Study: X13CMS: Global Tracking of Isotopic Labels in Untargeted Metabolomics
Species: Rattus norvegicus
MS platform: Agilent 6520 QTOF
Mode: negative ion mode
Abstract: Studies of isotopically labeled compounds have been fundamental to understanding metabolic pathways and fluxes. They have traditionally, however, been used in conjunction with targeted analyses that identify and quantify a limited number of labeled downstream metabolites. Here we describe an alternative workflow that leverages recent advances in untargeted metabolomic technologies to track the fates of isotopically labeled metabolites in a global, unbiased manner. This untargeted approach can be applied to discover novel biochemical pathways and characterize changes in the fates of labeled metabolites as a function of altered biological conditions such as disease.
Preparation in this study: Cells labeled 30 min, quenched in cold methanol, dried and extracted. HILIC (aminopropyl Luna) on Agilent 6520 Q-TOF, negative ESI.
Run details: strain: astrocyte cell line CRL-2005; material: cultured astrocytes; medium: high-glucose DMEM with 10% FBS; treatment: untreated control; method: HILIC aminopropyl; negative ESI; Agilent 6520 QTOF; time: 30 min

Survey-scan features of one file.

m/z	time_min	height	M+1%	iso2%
251.057	14.68	2.0e4	18	37
34.970	14.69	5.3e4	-	-
36.967	14.69	2.6e4	-	-
223.049	14.71	9.3e4	-	-
247.039	14.71	6.2e4	13	38
220.051	14.71	1.5e4	-	-
221.051	14.72	2.9e5	-	-
261.054	14.72	2.3e4	-	-
502.629	14.88	4.6e4	12	69
386.713	14.88	2.4e4	-	-
150.885	14.90	6.7e4	-	-
208.844	14.90	3.5e4	-	-
384.715	14.90	2.6e4	-	-
154.880	14.90	2.3e4	-	-
506.623	14.90	1.6e4	-	-
92.928	14.91	6.3e5	-	-
94.925	14.91	4.0e5	-	-
268.799	14.91	1.2e5	-	-
270.796	14.91	7.8e4	-	-
152.882	14.91	6.9e4	-	-
96.922	14.91	6.3e4	-	-
132.012	14.91	4.6e4	6	6
210.841	14.91	4.5e4	-	-
326.757	14.91	3.8e4	-	-
444.671	14.91	3.8e4	-	-
442.674	14.91	3.3e4	-	-
500.632	14.91	3.3e4	14	-
562.584	14.91	3.2e4	15	54
328.754	14.91	3.0e4	-	-
272.793	14.91	2.5e4	-	-
558.590	14.91	2.5e4	26	-
446.667	14.91	2.5e4	-	-
212.838	14.91	2.2e4	-	-
792.423	14.91	2.0e4	-	-
324.760	14.91	1.9e4	-	-
266.802	14.93	7.6e4	-	-
560.587	14.93	3.7e4	-	-
794.418	14.93	2.6e4	-	-
796.414	14.93	2.3e4	-	-
618.545	14.93	1.9e4	62	103
678.501	14.93	1.6e4	51	64
273.124	14.97	5.8e4	28	-
292.843	14.97	2.5e4	-	-
290.846	14.97	1.9e4	-	-
102.956	14.99	3.5e4	-	-
314.890	14.99	2.8e4	-	-
316.887	14.99	2.6e4	-	-
398.890	14.99	1.7e4	-	-
396.893	14.99	1.7e4	-	-
256.932	15.01	2.7e4	-	-
185.075	15.01	2.5e4	-	-
258.929	15.01	1.8e4	-	-
214.014	15.01	1.6e4	-	-
179.055	15.01	1.5e4	-	-
116.972	15.02	3.5e5	2	31
127.000	15.02	7.1e4	4	-
338.935	15.02	4.3e4	8	66
420.938	15.02	3.7e4	10	65
502.939	15.02	2.9e4	12	63
348.963	15.02	1.5e4	-	-
373.008	15.04	3.4e4	11	-
291.005	15.04	2.9e4	12	-
584.942	15.04	2.8e4	15	65
455.010	15.04	2.8e4	14	-
666.944	15.04	2.3e4	20	66
537.012	15.05	2.7e4	16	-
619.015	15.05	2.0e4	22	-
701.016	15.05	1.7e4	22	-
59.015	15.22	4.2e5	-	-
854.991	15.27	3.0e4	41	-
1018.993	15.30	1.9e4	-	-
471.031	15.33	1.7e4	-	-
936.993	15.40	2.4e4	50	-
880.036	15.43	1.6e4	-	-
716.036	15.44	5.4e4	-	-
305.021	15.46	5.2e5	-	-
223.019	15.49	3.0e5	-	-
715.033	15.49	2.7e5	-	-
635.036	15.51	1.7e4	16	-
469.026	15.52	4.9e5	-	-
141.016	15.54	1.7e6	-	-
797.034	15.54	9.1e4	24	-
306.024	15.54	4.6e4	-	-
879.035	15.57	5.7e4	-	-
387.024	15.58	5.6e5	-	-
551.029	15.58	4.7e5	-	-
633.031	15.60	3.4e5	18	-
470.029	15.62	6.4e4	-	-
388.027	15.66	6.2e4	-	-
142.019	15.68	7.9e4	-	-
552.032	15.69	7.1e4	28	-
961.036	15.69	3.8e4	-	-
1043.035	15.69	2.3e4	-	-
389.028	15.82	1.5e4	-	-
717.037	15.87	1.6e4	-	-
224.022	15.99	2.1e4	-	-
143.021	16.04	1.7e4	-	-
744.051	16.49	1.5e4	-	-
662.056	16.52	1.6e4	-	-
170.042	16.54	2.8e4	-	-
88.040	16.57	2.5e4	-	-
580.054	16.58	1.6e4	-	-
498.052	16.58	1.5e4	-	-
416.050	16.62	1.6e4	-	-
694.057	16.76	1.6e4	-	-
612.056	16.77	1.6e4	27	-
530.055	16.79	1.6e4	23	-
180.065	16.80	9.2e4	-	-
262.068	16.80	3.1e4	-	-
448.053	16.84	1.7e4	22	-
206.009	17.19	2.2e4	-	-
124.007	17.26	5.4e4	-	-
772.990	17.73	3.7e4	-	-
690.988	17.74	6.4e4	21	-
692.987	17.84	2.4e4	-	-
608.986	17.90	7.5e4	18	36
666.944	17.90	2.8e4	-	-
830.947	17.91	1.8e4	-	-
444.982	17.95	1.1e5	-	-
526.984	17.96	8.9e4	16	35
446.979	17.96	3.7e4	-	-
750.945	17.96	1.6e4	-	-
282.974	18.01	3.3e4	-	-
748.946	18.02	2.3e4	-	-
668.944	18.02	2.0e4	-	-
584.942	18.05	3.1e4	18	66
504.939	18.05	2.0e4	-	-
364.977	18.07	4.4e4	11	-
362.979	18.09	1.3e5	-	-
280.977	18.10	1.0e5	-	-
198.974	18.10	4.1e4	-	-
502.940	18.13	3.0e4	-	-
340.932	18.21	2.7e4	-	-
422.935	18.21	2.3e4	-	-
338.935	18.26	3.9e4	-	-
420.937	18.27	3.4e4	-	-
528.058	18.34	1.6e4	-	-
256.933	18.49	2.1e4	-	-
528.058	18.55	2.0e4	-	-
610.054	18.55	1.5e4	-	-
364.057	18.62	3.1e4	-	-
282.055	18.62	3.1e4	-	-
446.059	18.68	2.9e4	-	-
171.026	18.70	3.8e4	7	-
200.053	18.71	1.6e5	-	-
201.053	18.71	1.5e4	19	-
156.027	18.73	3.3e4	-	-
230.063	18.93	3.5e4	11	-
259.089	18.98	6.9e4	13	-
215.061	18.98	2.5e4	-	-
131.983	18.99	2.4e4	-	-
249.048	19.02	1.6e4	-	-
74.025	19.04	4.8e4	4	-
176.008	19.05	9.1e4	6	32
108.012	19.05	1.8e4	-	-
304.132	19.05	1.6e4	-	-
118.050	19.09	2.7e5	-	-
286.100	19.09	2.3e4	13	-
119.049	19.10	1.7e4	-	-
221.051	19.12	3.1e4	-	-
309.066	19.82	1.8e4	-	-
285.021	19.84	1.7e4	-	-
429.027	19.90	1.7e4	-	-
313.111	19.91	2.2e4	16	-
227.063	19.93	5.5e4	-	-
371.069	19.93	1.6e4	17	35
203.019	19.96	1.5e5	7	33
262.975	19.96	3.5e4	-	-
318.935	19.96	3.2e4	-	-
181.037	19.98	8.3e4	8	-
127.050	19.98	2.3e4	-	-
546.941	19.98	1.8e4	-	-
145.061	19.99	1.0e6	6	-
604.898	19.99	1.6e4	-	-
260.977	20.02	5.3e4	7	-
378.891	20.02	1.9e4	-	-
434.852	20.02	1.5e4	-	-
376.893	20.04	1.4e4	-	-
183.034	20.06	2.8e4	-	-
320.933	20.07	3.1e4	9	35
436.849	20.07	2.2e4	-	-
247.039	20.07	1.6e4	-	-
494.807	20.12	2.1e4	8	80
554.763	20.13	1.6e4	-	-
552.766	20.16	1.7e4	-	-
904.510	20.20	1.5e4	31	-
34.970	20.49	2.1e4	-	-
792.426	20.71	1.5e4	-	-
796.415	20.76	1.7e4	-	-
794.419	20.79	2.0e4	-	-
560.587	20.82	2.7e4	-	-
500.632	20.96	2.4e4	-	-
161.993	21.06	2.7e4	-	-
104.035	21.18	1.9e5	-	-
504.626	21.29	2.4e4	-	-
562.585	21.37	2.3e4	-	-
558.590	21.40	1.8e4	-	-
386.713	21.46	1.8e4	-	-
270.796	21.48	5.6e4	-	-
150.885	21.48	3.9e4	-	-
